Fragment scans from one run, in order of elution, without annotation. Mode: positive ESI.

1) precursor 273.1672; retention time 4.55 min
| m/z | intensity |
| :--- | :--- |
| 50.051 | 1.4 |
| 57.071 | 1.5 |
| 255.250 | 4.6 |
| 273.168 | 100.0 |

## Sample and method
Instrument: Q Exactive Plus
Study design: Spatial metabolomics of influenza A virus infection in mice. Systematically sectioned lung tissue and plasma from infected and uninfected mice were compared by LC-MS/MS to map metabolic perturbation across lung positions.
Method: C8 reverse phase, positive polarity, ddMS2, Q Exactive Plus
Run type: blank
Title: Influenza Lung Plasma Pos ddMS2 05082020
